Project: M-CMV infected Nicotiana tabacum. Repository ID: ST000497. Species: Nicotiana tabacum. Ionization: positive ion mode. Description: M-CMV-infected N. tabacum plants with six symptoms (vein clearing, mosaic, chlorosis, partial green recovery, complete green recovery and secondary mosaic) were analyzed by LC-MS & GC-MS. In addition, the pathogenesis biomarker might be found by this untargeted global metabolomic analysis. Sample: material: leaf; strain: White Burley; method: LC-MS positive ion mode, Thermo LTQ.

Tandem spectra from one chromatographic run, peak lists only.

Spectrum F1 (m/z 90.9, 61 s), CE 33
90.8 ... 100, 73.0 ... 9, 71.9 ... 2, 61.9 ... 4, 61.0 ... 1

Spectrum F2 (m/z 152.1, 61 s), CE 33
152.0 ... 16, 135.0 ... 31, 133.9 ... 19, 132.9 ... 17, 132.0 ... 2, 125.0 ... 4, 124.1 ... 20, 123.0 ... 100, 122.1 ... 10, 109.0 ... 4, 106.9 ... 6, 88.9 ... 6

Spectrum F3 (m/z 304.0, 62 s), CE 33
287.0 ... 100, 286.3 ... 34, 285.5 ... 9, 199.2 ... 19

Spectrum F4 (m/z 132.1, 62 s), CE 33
132.0 ... 100, 113.9 ... 4, 112.9 ... 1, 86.8 ... 4, 85.9 ... 1, 69.0 ... 4

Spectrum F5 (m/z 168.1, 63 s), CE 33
150.0 ... 100

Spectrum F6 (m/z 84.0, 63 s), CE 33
83.9 ... 100

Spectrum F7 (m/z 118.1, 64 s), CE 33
117.9 ... 100, 100.9 ... 3, 99.9 ... 30, 99.0 ... 4, 90.0 ... 1, 89.0 ... 1, 84.9 ... 2, 74.8 ... 1, 74.0 ... 1, 71.8 ... 27, 71.1 ... 1

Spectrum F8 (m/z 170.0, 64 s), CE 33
152.9 ... 27, 124.0 ... 100

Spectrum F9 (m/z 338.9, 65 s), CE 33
170.0 ... 100, 153.1 ... 5, 124.0 ... 7

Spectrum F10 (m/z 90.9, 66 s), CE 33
90.9 ... 100, 72.9 ... 7, 61.9 ... 3

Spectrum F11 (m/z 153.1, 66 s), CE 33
136.0 ... 100, 107.0 ... 26

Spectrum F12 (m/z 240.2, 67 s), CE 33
223.1 ... 5, 212.1 ... 5, 211.0 ... 30, 198.1 ... 12, 197.1 ... 100

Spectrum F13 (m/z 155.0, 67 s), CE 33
137.9 ... 76, 136.9 ... 100, 136.0 ... 7, 108.9 ... 25, 107.9 ... 28, 106.9 ... 7

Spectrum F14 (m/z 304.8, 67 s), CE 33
153.0 ... 100, 136.0 ... 7

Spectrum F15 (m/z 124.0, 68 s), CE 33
123.8 ... 100, 122.9 ... 7

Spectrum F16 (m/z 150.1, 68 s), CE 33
132.9 ... 100, 132.2 ... 15, 123.1 ... 2, 103.9 ... 33

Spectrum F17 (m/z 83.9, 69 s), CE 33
83.8 ... 100

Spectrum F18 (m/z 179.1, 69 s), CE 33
162.0 ... 5, 150.1 ... 3, 149.1 ... 8, 148.0 ... 100, 130.0 ... 5, 122.0 ... 9

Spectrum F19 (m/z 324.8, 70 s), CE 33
307.4 ... 100, 306.3 ... 92, 305.1 ... 15, 297.4 ... 12, 295.9 ... 18, 288.6 ... 16, 287.5 ... 13, 279.1 ... 26, 278.1 ... 32, 231.4 ... 12, 209.3 ... 12, 195.1 ... 15, 162.8 ... 98, 145.1 ... 14

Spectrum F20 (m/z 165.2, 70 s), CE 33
134.1 ... 5, 133.0 ... 100, 132.0 ... 15, 131.0 ... 10, 121.0 ... 9, 120.0 ... 3, 107.0 ... 40, 106.0 ... 21, 85.0 ... 6, 83.9 ... 5

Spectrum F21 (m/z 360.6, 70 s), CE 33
344.1 ... 32, 343.1 ... 89, 342.3 ... 50, 341.4 ... 65, 325.2 ... 47, 324.2 ... 23, 315.1 ... 26, 314.1 ... 39, 298.7 ... 16, 263.2 ... 22, 244.2 ... 23, 199.1 ... 22, 163.0 ... 100, 162.4 ... 25

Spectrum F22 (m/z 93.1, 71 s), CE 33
92.9 ... 100, 91.0 ... 22

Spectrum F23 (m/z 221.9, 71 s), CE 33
204.8 ... 16, 204.1 ... 8, 186.8 ... 100, 168.8 ... 11, 112.9 ... 9

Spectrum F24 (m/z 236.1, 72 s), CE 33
219.0 ... 20, 218.2 ... 44, 217.2 ... 50, 208.0 ... 10, 207.0 ... 19, 204.0 ... 20, 199.8 ... 9, 192.9 ... 9, 191.0 ... 16, 190.0 ... 31, 188.9 ... 47, 179.1 ... 52, 176.0 ... 9, 163.2 ... 100

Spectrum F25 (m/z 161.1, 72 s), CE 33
161.0 ... 100, 146.2 ... 1, 143.0 ... 1, 133.0 ... 2, 131.9 ... 3, 130.1 ... 1, 119.1 ... 3, 118.1 ... 1, 79.0 ... 1

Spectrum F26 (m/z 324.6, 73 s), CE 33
307.2 ... 100, 306.2 ... 94, 305.2 ... 23, 297.0 ... 20, 296.0 ... 40, 292.9 ... 32, 292.1 ... 24, 291.5 ... 42, 289.2 ... 19, 280.4 ... 23, 263.1 ... 26, 262.2 ... 16, 163.1 ... 52, 100.1 ... 46

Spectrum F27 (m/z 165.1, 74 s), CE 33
134.0 ... 5, 132.9 ... 100, 132.0 ... 16, 131.0 ... 9, 130.0 ... 2, 120.9 ... 8, 120.1 ... 3, 107.0 ... 39, 106.0 ... 20, 84.9 ... 6, 83.8 ... 6

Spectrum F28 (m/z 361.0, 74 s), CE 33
344.1 ... 30, 343.0 ... 17, 342.1 ... 21, 332.2 ... 4, 324.9 ... 62, 324.1 ... 33, 316.1 ... 6, 315.2 ... 11, 269.2 ... 10, 219.0 ... 10, 199.1 ... 4, 163.2 ... 100, 162.2 ... 7, 161.1 ... 12

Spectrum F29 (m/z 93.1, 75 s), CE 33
93.0 ... 100, 74.8 ... 23

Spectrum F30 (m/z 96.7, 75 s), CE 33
97.0 ... 100, 68.9 ... 1

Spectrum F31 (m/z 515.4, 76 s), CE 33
498.4 ... 2, 497.5 ... 8, 484.4 ... 2, 472.4 ... 5, 470.4 ... 27, 469.4 ... 100, 459.5 ... 3, 458.3 ... 13, 432.3 ... 8, 341.3 ... 6

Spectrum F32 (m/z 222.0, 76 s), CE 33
204.9 ... 17, 203.9 ... 12, 186.8 ... 100, 169.0 ... 10, 113.0 ... 9

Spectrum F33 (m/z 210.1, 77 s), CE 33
192.9 ... 100, 178.0 ... 4, 175.0 ... 5

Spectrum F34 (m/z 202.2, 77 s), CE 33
185.2 ... 3, 184.1 ... 3, 146.1 ... 10, 123.0 ... 2, 103.0 ... 3, 102.0 ... 100, 61.9 ... 8

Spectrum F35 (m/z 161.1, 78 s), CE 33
161.1 ... 100, 159.4 ... 1, 146.0 ... 1, 144.0 ... 1, 142.9 ... 2, 141.9 ... 1, 130.0 ... 1, 118.9 ... 1, 117.8 ... 6, 99.9 ... 1

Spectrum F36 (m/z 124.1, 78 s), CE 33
123.9 ... 9, 106.9 ... 100

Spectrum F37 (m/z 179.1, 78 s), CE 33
161.9 ... 5, 161.0 ... 5, 148.0 ... 16, 133.0 ... 8, 131.9 ... 100, 130.0 ... 8, 120.0 ... 4

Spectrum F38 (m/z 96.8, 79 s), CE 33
96.8 ... 100, 67.8 ... 1

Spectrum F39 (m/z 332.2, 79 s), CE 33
315.2 ... 11, 314.2 ... 100, 170.0 ... 8, 152.0 ... 6

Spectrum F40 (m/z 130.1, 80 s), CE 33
129.9 ... 81, 101.9 ... 2, 83.9 ... 100

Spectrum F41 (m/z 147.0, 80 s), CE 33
147.1 ... 32, 130.0 ... 100, 128.9 ... 49, 127.9 ... 29, 119.1 ... 15, 118.0 ... 4, 115.0 ... 4, 105.9 ... 53, 101.9 ... 2, 100.8 ... 9, 100.0 ... 5, 85.9 ... 2, 73.9 ... 9

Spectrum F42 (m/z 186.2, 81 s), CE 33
168.9 ... 100, 140.1 ... 19

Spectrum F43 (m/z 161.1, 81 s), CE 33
161.0 ... 28, 145.1 ... 2, 143.9 ... 100, 131.9 ... 6, 130.0 ... 2, 106.9 ... 26, 106.1 ... 5

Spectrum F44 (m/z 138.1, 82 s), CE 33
120.9 ... 100

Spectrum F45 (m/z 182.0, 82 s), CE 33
164.9 ... 100, 136.0 ... 22, 134.0 ... 4

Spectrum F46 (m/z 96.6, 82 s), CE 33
96.9 ... 100, 95.9 ... 72

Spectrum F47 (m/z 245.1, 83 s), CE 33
112.8 ... 100

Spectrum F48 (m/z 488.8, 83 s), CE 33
245.0 ... 100

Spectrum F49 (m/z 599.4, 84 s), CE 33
581.7 ... 5, 557.5 ... 4, 556.6 ... 14, 543.4 ... 18, 542.4 ... 59, 517.5 ... 15, 516.4 ... 59, 437.6 ... 7, 419.4 ... 4, 257.2 ... 6, 239.1 ... 4, 220.2 ... 9, 219.2 ... 100, 188.2 ... 10

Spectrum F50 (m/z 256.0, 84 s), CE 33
238.9 ... 100

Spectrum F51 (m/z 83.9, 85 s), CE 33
83.8 ... 100, 83.0 ... 2

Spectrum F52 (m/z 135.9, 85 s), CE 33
135.9 ... 54, 119.1 ... 100, 118.5 ... 12, 107.0 ... 3, 88.9 ... 13

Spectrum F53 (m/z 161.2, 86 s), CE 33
161.0 ... 13, 146.1 ... 5, 144.0 ... 100, 143.2 ... 4, 142.1 ... 3, 132.9 ... 3, 131.9 ... 8, 129.9 ... 7, 117.9 ... 5, 106.9 ... 26, 106.0 ... 5

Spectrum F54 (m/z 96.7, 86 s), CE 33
96.9 ... 100, 95.9 ... 73

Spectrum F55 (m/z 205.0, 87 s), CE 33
188.0 ... 100, 187.0 ... 20, 186.1 ... 7, 170.2 ... 6

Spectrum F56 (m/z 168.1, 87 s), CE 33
168.1 ... 3, 152.0 ... 7, 151.0 ... 100, 127.0 ... 3, 125.9 ... 51

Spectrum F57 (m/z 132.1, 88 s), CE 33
132.0 ... 11, 85.9 ... 100

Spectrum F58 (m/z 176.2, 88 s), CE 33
159.0 ... 2, 157.8 ... 3, 130.9 ... 4, 129.9 ... 100

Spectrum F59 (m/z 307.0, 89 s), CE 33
176.0 ... 100, 132.0 ... 3, 130.0 ... 3

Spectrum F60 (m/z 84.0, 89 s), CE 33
83.9 ... 100

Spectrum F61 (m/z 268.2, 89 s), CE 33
250.9 ... 3, 137.1 ... 2, 135.9 ... 100, 88.9 ... 3

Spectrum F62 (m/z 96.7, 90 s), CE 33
96.9 ... 100, 68.9 ... 1

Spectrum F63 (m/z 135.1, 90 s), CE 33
135.1 ... 10, 88.9 ... 100

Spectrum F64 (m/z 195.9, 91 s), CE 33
181.8 ... 6, 178.9 ... 12, 178.0 ... 8, 177.0 ... 6, 163.9 ... 100, 163.1 ... 15, 135.0 ... 8

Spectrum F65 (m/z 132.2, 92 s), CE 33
132.0 ... 5, 85.8 ... 100

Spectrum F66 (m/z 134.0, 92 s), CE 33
134.1 ... 10, 89.1 ... 100

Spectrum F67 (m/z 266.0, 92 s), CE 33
257.6 ... 6, 252.0 ... 11, 251.1 ... 9, 249.1 ... 10, 248.2 ... 13, 247.1 ... 18, 236.9 ... 10, 234.0 ... 100, 220.1 ... 13, 219.1 ... 12, 216.1 ... 7, 208.8 ... 7, 189.8 ... 63, 176.1 ... 68

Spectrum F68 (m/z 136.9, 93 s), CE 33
91.0 ... 2, 90.0 ... 100, 89.1 ... 34

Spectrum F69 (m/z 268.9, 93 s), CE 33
252.1 ... 5, 251.2 ... 81, 250.1 ... 26, 237.1 ... 6, 233.2 ... 14, 224.1 ... 9, 223.1 ... 9, 222.1 ... 9, 209.1 ... 5, 184.9 ... 5, 137.1 ... 100, 136.0 ... 15, 135.0 ... 63, 134.1 ... 5

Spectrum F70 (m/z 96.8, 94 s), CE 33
97.0 ... 100, 95.9 ... 86

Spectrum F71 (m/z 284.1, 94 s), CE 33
267.1 ... 2, 152.0 ... 100

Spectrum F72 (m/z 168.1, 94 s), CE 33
151.0 ... 100

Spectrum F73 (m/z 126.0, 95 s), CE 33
125.9 ... 11, 108.9 ... 100, 108.1 ... 3

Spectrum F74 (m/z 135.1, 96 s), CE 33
135.0 ... 9, 89.0 ... 100

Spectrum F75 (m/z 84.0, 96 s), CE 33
83.8 ... 100, 83.0 ... 1

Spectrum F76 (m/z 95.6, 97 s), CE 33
95.9 ... 100, 94.9 ... 30

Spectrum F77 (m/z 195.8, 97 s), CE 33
181.7 ... 6, 179.0 ... 4, 178.0 ... 5, 177.1 ... 5, 163.9 ... 100, 162.9 ... 9

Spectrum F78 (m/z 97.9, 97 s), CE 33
97.9 ... 100, 69.9 ... 1, 68.9 ... 2

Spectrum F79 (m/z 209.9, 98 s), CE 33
195.7 ... 5, 192.8 ... 98, 191.1 ... 8, 181.1 ... 2, 177.9 ... 100, 175.1 ... 6, 163.9 ... 7, 162.9 ... 4, 135.0 ... 6, 134.0 ... 6, 125.9 ... 3

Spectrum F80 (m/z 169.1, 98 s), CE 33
151.9 ... 100, 151.3 ... 8, 141.1 ... 6, 123.0 ... 26

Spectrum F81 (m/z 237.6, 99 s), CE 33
228.8 ... 6, 226.2 ... 5, 220.3 ... 3, 219.4 ... 3, 214.2 ... 13, 213.1 ... 100, 212.5 ... 12, 186.3 ... 5, 185.1 ... 60, 147.1 ... 20, 130.0 ... 6, 129.0 ... 4, 84.0 ... 4, 71.9 ... 39

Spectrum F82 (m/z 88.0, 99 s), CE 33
87.9 ... 100, 70.9 ... 1

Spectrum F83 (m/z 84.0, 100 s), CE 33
83.9 ... 100, 55.0 ... 1

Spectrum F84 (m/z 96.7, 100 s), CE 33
96.9 ... 100, 68.9 ... 2

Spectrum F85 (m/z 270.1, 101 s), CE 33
253.0 ... 100

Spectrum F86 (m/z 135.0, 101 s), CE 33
135.1 ... 16, 88.9 ... 100

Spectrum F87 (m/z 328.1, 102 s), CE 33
310.8 ... 30, 309.6 ... 4, 293.0 ... 34, 292.2 ... 8, 148.9 ... 100, 131.0 ... 20

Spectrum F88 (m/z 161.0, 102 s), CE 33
161.1 ... 11, 146.1 ... 3, 144.0 ... 100, 143.0 ... 11, 142.0 ... 5, 133.0 ... 3, 131.9 ... 12, 130.0 ... 5, 128.8 ... 5, 117.9 ... 2, 115.0 ... 2, 106.9 ... 25, 106.0 ... 7, 88.0 ... 23

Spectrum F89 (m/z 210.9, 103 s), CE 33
195.7 ... 6, 193.9 ... 6, 192.9 ... 100, 178.9 ... 5, 177.9 ... 96, 175.1 ... 7, 174.4 ... 2, 163.9 ... 5, 87.9 ... 8

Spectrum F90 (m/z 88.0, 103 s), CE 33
87.9 ... 100, 71.0 ... 1

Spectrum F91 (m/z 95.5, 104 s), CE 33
95.8 ... 80, 94.9 ... 100
